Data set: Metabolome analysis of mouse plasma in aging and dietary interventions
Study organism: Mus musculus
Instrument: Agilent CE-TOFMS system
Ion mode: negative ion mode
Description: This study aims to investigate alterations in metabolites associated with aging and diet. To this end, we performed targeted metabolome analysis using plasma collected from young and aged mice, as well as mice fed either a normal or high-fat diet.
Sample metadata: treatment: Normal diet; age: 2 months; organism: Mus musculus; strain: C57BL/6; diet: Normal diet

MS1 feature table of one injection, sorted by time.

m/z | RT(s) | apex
92.302 | 1156 | 3.6e3
121.502 | 1156 | 1.7e3
60.220 | 1157 | 6.0e3
60.872 | 1157 | 2.6e3
120.204 | 1157 | 6.0e3
60.672 | 1157 | 3.1e3
62.031 | 1157 | 2.4e3
61.368 | 1157 | 2.1e3
121.631 | 1157 | 1.6e3
58.642 | 1158 | 3.9e3
61.536 | 1158 | 1.8e3
58.784 | 1159 | 4.1e3
61.089 | 1159 | 3.0e3
60.148 | 1159 | 6.9e3
61.094 | 1160 | 3.0e3
61.208 | 1160 | 2.3e3
92.632 | 1160 | 1.5e3
60.817 | 1161 | 2.8e3
120.173 | 1162 | 7.0e3
194.984 | 1162 | 2.6e3
150.043 | 1162 | 1.3e3
58.941 | 1163 | 4.6e3
120.843 | 1163 | 2.5e3
60.148 | 1164 | 7.0e3
61.390 | 1164 | 1.9e3
60.166 | 1165 | 7.2e3
58.967 | 1165 | 4.4e3
124.035 | 1165 | 1.7e3
682.031 | 1165 | 1.4e3
58.887 | 1165 | 4.3e3
120.447 | 1165 | 4.2e3
121.355 | 1165 | 2.0e3
94.991 | 1165 | 1.7e3
58.798 | 1166 | 4.2e3
61.272 | 1167 | 2.0e3
119.975 | 1167 | 6.2e3
120.491 | 1167 | 3.8e3
60.545 | 1167 | 3.7e3
92.621 | 1167 | 1.6e3
120.920 | 1168 | 2.5e3
61.701 | 1168 | 1.5e3
92.162 | 1169 | 5.8e3
92.191 | 1169 | 4.8e3
60.863 | 1169 | 2.8e3
121.304 | 1169 | 2.1e3
118.299 | 1169 | 1.8e3
61.545 | 1169 | 1.6e3
60.121 | 1169 | 8.4e3
61.235 | 1169 | 2.2e3
118.971 | 1169 | 1.8e3
92.218 | 1170 | 4.5e3
58.856 | 1170 | 4.2e3
73.030 | 1170 | 1.3e3
62.026 | 1171 | 2.3e3
121.688 | 1171 | 1.4e3
119.930 | 1173 | 6.8e3
120.945 | 1173 | 2.3e3
144.996 | 1173 | 2.0e3
61.472 | 1173 | 1.9e3
60.184 | 1173 | 6.6e3
58.807 | 1173 | 4.1e3
121.278 | 1173 | 2.0e3
121.253 | 1174 | 2.0e3
344.983 | 1174 | 1.3e3
60.536 | 1175 | 3.7e3
106.021 | 1175 | 2.0e3
150.048 | 1175 | 1.4e3
60.319 | 1175 | 5.2e3
92.486 | 1175 | 2.1e3
236.075 | 1176 | 1.6e3
118.799 | 1176 | 1.5e3
123.990 | 1177 | 1.8e3
118.926 | 1177 | 1.6e3
119.981 | 1178 | 6.2e3
118.432 | 1178 | 1.9e3
286.060 | 1178 | 1.8e3
121.323 | 1179 | 2.1e3
121.611 | 1179 | 1.6e3
121.791 | 1179 | 1.4e3
118.349 | 1180 | 2.0e3
123.994 | 1180 | 1.6e3
121.278 | 1181 | 2.0e3
118.072 | 1181 | 1.8e3
666.016 | 1181 | 1.4e3
92.358 | 1181 | 2.8e3
92.688 | 1181 | 1.3e3
60.459 | 1182 | 4.1e3
58.941 | 1183 | 4.4e3
92.190 | 1183 | 4.9e3
77.022 | 1184 | 1.9e3
61.943 | 1184 | 1.4e3
61.920 | 1184 | 1.3e3
120.344 | 1185 | 4.6e3
194.989 | 1185 | 2.7e3
92.593 | 1185 | 1.7e3
59.945 | 1185 | 7.5e3
120.434 | 1185 | 4.4e3
60.890 | 1185 | 2.7e3
61.108 | 1185 | 2.6e3
72.994 | 1185 | 1.3e3
60.315 | 1186 | 5.1e3
122.041 | 1186 | 2.4e3
118.185 | 1186 | 2.0e3
118.856 | 1186 | 1.6e3
60.600 | 1187 | 3.4e3
121.367 | 1187 | 2.0e3
106.025 | 1187 | 1.6e3
118.016 | 1187 | 1.8e3
286.060 | 1187 | 1.5e3
94.996 | 1187 | 1.5e3
194.984 | 1188 | 2.8e3
66.001 | 1188 | 1.4e3
62.027 | 1189 | 2.4e3
61.117 | 1189 | 2.6e3
124.035 | 1189 | 1.8e3
150.048 | 1189 | 1.4e3
94.018 | 1190 | 4.2e3
120.817 | 1190 | 2.8e3
60.958 | 1190 | 2.5e3
144.995 | 1190 | 2.3e3
118.274 | 1190 | 2.0e3
123.990 | 1191 | 1.8e3
60.944 | 1191 | 2.5e3
121.496 | 1191 | 1.7e3
134.047 | 1193 | 2.5e3
75.980 | 1193 | 2.3e3
92.162 | 1193 | 5.8e3
92.425 | 1193 | 2.5e3
682.023 | 1193 | 1.6e3
92.218 | 1194 | 4.3e3
60.536 | 1194 | 3.8e3
92.268 | 1194 | 3.6e3
120.709 | 1194 | 3.1e3
118.223 | 1194 | 2.0e3
118.843 | 1194 | 1.6e3
60.401 | 1195 | 4.5e3
118.881 | 1195 | 1.6e3
61.399 | 1196 | 1.8e3
60.129 | 1197 | 8.7e3
94.015 | 1197 | 4.6e3
58.901 | 1197 | 3.8e3
144.991 | 1197 | 2.4e3
60.383 | 1198 | 4.6e3
58.972 | 1199 | 4.4e3
118.508 | 1199 | 1.9e3
118.116 | 1200 | 1.9e3
92.593 | 1200 | 1.6e3
194.988 | 1201 | 2.5e3
60.564 | 1201 | 3.7e3
61.181 | 1201 | 2.3e3
60.121 | 1202 | 8.5e3
58.749 | 1202 | 4.1e3
120.606 | 1202 | 3.5e3
61.733 | 1202 | 1.5e3
120.715 | 1203 | 2.8e3
123.993 | 1203 | 1.7e3
118.780 | 1203 | 1.6e3
65.997 | 1203 | 1.4e3
60.148 | 1204 | 6.7e3
89.024 | 1204 | 1.5e3
92.224 | 1205 | 3.9e3
119.771 | 1206 | 9.2e3
118.205 | 1206 | 1.9e3
94.992 | 1206 | 1.7e3
60.202 | 1207 | 6.1e3
60.328 | 1207 | 5.2e3
121.252 | 1207 | 2.2e3
62.144 | 1207 | 1.4e3
92.190 | 1207 | 4.5e3
92.313 | 1207 | 3.3e3
118.933 | 1207 | 1.7e3
72.995 | 1207 | 1.4e3
77.022 | 1207 | 1.3e3
58.767 | 1208 | 4.0e3
118.615 | 1208 | 1.7e3
144.995 | 1209 | 2.2e3
120.606 | 1209 | 3.5e3
60.749 | 1209 | 2.9e3
61.755 | 1209 | 1.4e3
61.618 | 1210 | 1.7e3
118.482 | 1211 | 1.8e3
61.682 | 1211 | 1.6e3
150.048 | 1211 | 1.5e3
61.664 | 1211 | 1.5e3
61.586 | 1211 | 1.6e3
118.806 | 1211 | 1.6e3
61.897 | 1213 | 1.4e3
61.281 | 1213 | 2.1e3
118.887 | 1213 | 1.6e3
60.545 | 1214 | 3.8e3
61.801 | 1214 | 1.4e3
60.166 | 1215 | 6.7e3
120.945 | 1215 | 2.5e3
61.427 | 1215 | 1.7e3
118.729 | 1215 | 1.6e3
124.035 | 1215 | 1.6e3
60.360 | 1216 | 4.8e3
60.509 | 1217 | 3.7e3
77.023 | 1217 | 2.1e3
60.129 | 1218 | 8.6e3
121.393 | 1219 | 1.9e3
122.041 | 1219 | 2.6e3
92.469 | 1219 | 2.1e3
92.508 | 1219 | 2.0e3
682.023 | 1219 | 1.6e3
61.838 | 1220 | 1.4e3
60.184 | 1221 | 6.8e3
120.549 | 1221 | 3.5e3
61.372 | 1221 | 1.9e3
121.240 | 1221 | 2.2e3
61.418 | 1221 | 2.0e3
118.933 | 1221 | 1.8e3
62.066 | 1221 | 1.4e3
119.897 | 1222 | 7.6e3
144.991 | 1222 | 2.6e3
58.937 | 1223 | 4.3e3
118.838 | 1223 | 1.6e3
61.090 | 1223 | 3.0e3
152.059 | 1224 | 1.6e3
92.162 | 1225 | 5.3e3
120.383 | 1225 | 4.1e3
61.322 | 1225 | 2.1e3
61.810 | 1225 | 1.4e3
77.996 | 1226 | 4.2e3
92.425 | 1226 | 2.4e3
150.043 | 1226 | 1.3e3
61.486 | 1227 | 1.7e3
121.778 | 1227 | 1.5e3
120.306 | 1227 | 4.9e3
121.265 | 1227 | 2.1e3
118.894 | 1227 | 1.6e3
58.722 | 1228 | 4.0e3
144.991 | 1229 | 2.4e3
199.169 | 1229 | 2.1e3
118.464 | 1229 | 1.8e3
118.413 | 1229 | 1.9e3
119.937 | 1230 | 6.8e3
58.918 | 1230 | 4.0e3
60.745 | 1230 | 2.9e3
121.823 | 1230 | 1.4e3
121.945 | 1230 | 1.3e3
120.242 | 1231 | 5.7e3
94.017 | 1231 | 4.3e3
155.004 | 1231 | 2.0e3
118.730 | 1231 | 1.6e3
118.907 | 1231 | 1.5e3
121.323 | 1232 | 1.9e3
60.437 | 1233 | 4.2e3
60.963 | 1233 | 2.5e3
61.746 | 1233 | 1.5e3
121.849 | 1233 | 1.4e3
123.989 | 1233 | 1.7e3
124.040 | 1233 | 1.5e3
60.166 | 1234 | 6.7e3
120.274 | 1234 | 5.2e3
194.984 | 1234 | 2.8e3
65.999 | 1235 | 1.3e3
120.173 | 1236 | 7.0e3
60.315 | 1238 | 5.1e3
120.741 | 1238 | 2.9e3
120.990 | 1239 | 2.3e3
121.592 | 1239 | 1.6e3
121.662 | 1239 | 1.6e3
121.766 | 1239 | 1.5e3
120.708 | 1240 | 3.0e3
60.881 | 1240 | 2.6e3
199.169 | 1240 | 2.5e3
61.691 | 1240 | 1.6e3
58.851 | 1241 | 4.1e3
61.208 | 1241 | 2.3e3
92.571 | 1241 | 1.6e3
122.041 | 1241 | 2.7e3
294.982 | 1241 | 2.1e3
61.372 | 1242 | 1.9e3
118.932 | 1242 | 1.8e3
60.786 | 1243 | 2.9e3
60.740 | 1244 | 3.0e3
61.518 | 1244 | 1.8e3
58.909 | 1246 | 3.8e3
89.024 | 1246 | 1.4e3
121.175 | 1247 | 2.5e3
62.028 | 1247 | 2.2e3
121.323 | 1247 | 2.1e3
124.039 | 1247 | 1.6e3
121.849 | 1247 | 1.4e3
61.235 | 1247 | 2.3e3
60.184 | 1249 | 6.7e3
73.029 | 1249 | 1.4e3
94.992 | 1250 | 1.8e3
120.172 | 1250 | 7.2e3
58.713 | 1250 | 4.0e3
61.090 | 1250 | 3.1e3
144.995 | 1250 | 2.4e3
60.319 | 1251 | 5.1e3
60.836 | 1251 | 2.7e3
144.991 | 1251 | 2.4e3
121.830 | 1251 | 1.3e3
60.487 | 1252 | 4.0e3
60.736 | 1252 | 2.9e3
92.408 | 1252 | 2.6e3
121.920 | 1252 | 1.4e3
121.637 | 1252 | 1.5e3
121.894 | 1252 | 1.3e3
342.086 | 1253 | 1.7e3
89.028 | 1253 | 1.4e3
58.660 | 1254 | 3.9e3
61.755 | 1254 | 1.5e3
60.355 | 1254 | 4.8e3
121.252 | 1254 | 2.1e3
60.446 | 1255 | 4.3e3
118.895 | 1255 | 1.6e3
121.797 | 1255 | 1.4e3
92.470 | 1256 | 2.1e3
60.166 | 1256 | 6.7e3
60.659 | 1256 | 3.3e3
61.094 | 1256 | 3.1e3
120.804 | 1256 | 2.7e3
118.565 | 1256 | 1.8e3
118.653 | 1256 | 1.7e3
94.995 | 1256 | 1.6e3
59.922 | 1257 | 7.9e3
92.341 | 1257 | 3.1e3
60.781 | 1257 | 2.9e3
124.035 | 1257 | 2.1e3
121.540 | 1257 | 1.7e3
682.021 | 1257 | 1.5e3
94.015 | 1258 | 4.3e3
60.854 | 1258 | 2.7e3
92.190 | 1258 | 4.7e3
58.937 | 1258 | 4.3e3
307.118 | 1258 | 3.5e3
62.107 | 1258 | 1.3e3
59.904 | 1259 | 7.9e3
92.291 | 1259 | 3.3e3
118.223 | 1259 | 1.9e3
61.719 | 1259 | 1.4e3
120.280 | 1260 | 5.3e3
58.793 | 1260 | 4.2e3
118.331 | 1260 | 1.8e3
117.977 | 1260 | 1.6e3
58.740 | 1261 | 4.0e3
120.172 | 1262 | 7.0e3
120.485 | 1262 | 3.9e3
121.252 | 1262 | 2.2e3
66.001 | 1262 | 1.4e3
58.603 | 1264 | 3.4e3
118.654 | 1265 | 1.9e3
61.573 | 1266 | 1.6e3
92.314 | 1266 | 3.3e3
60.166 | 1268 | 6.7e3
61.317 | 1268 | 1.9e3
307.113 | 1268 | 3.2e3
61.390 | 1268 | 2.0e3
89.026 | 1268 | 1.5e3
61.774 | 1268 | 1.4e3
120.345 | 1269 | 4.7e3
61.244 | 1269 | 2.1e3
121.393 | 1269 | 1.8e3
118.825 | 1270 | 1.6e3
94.018 | 1270 | 4.5e3
92.638 | 1270 | 1.7e3
150.047 | 1270 | 1.5e3
120.644 | 1271 | 3.1e3
61.089 | 1271 | 3.1e3
58.511 | 1271 | 2.3e3
61.472 | 1271 | 1.9e3
59.913 | 1272 | 7.6e3
61.755 | 1272 | 1.5e3
58.882 | 1272 | 3.9e3
60.414 | 1273 | 4.5e3
682.023 | 1274 | 1.6e3
144.995 | 1274 | 2.4e3
118.501 | 1274 | 1.8e3
121.650 | 1274 | 1.5e3
121.894 | 1274 | 1.3e3
61.595 | 1275 | 1.7e3
121.496 | 1276 | 1.7e3
60.754 | 1277 | 2.9e3
77.022 | 1277 | 1.5e3
92.246 | 1278 | 3.7e3
61.276 | 1278 | 2.1e3
61.719 | 1278 | 1.5e3
58.967 | 1279 | 4.3e3
120.549 | 1279 | 3.5e3
92.369 | 1279 | 3.2e3
94.015 | 1280 | 4.2e3
120.894 | 1280 | 2.5e3
118.970 | 1280 | 1.8e3
60.872 | 1282 | 2.7e3
61.673 | 1282 | 1.6e3
121.675 | 1282 | 1.5e3
60.469 | 1282 | 4.2e3
60.166 | 1283 | 6.8e3
118.552 | 1284 | 1.7e3
61.691 | 1284 | 1.5e3
150.048 | 1284 | 1.4e3
61.884 | 1284 | 1.4e3
58.941 | 1284 | 4.5e3
58.918 | 1284 | 3.9e3
61.117 | 1284 | 2.6e3
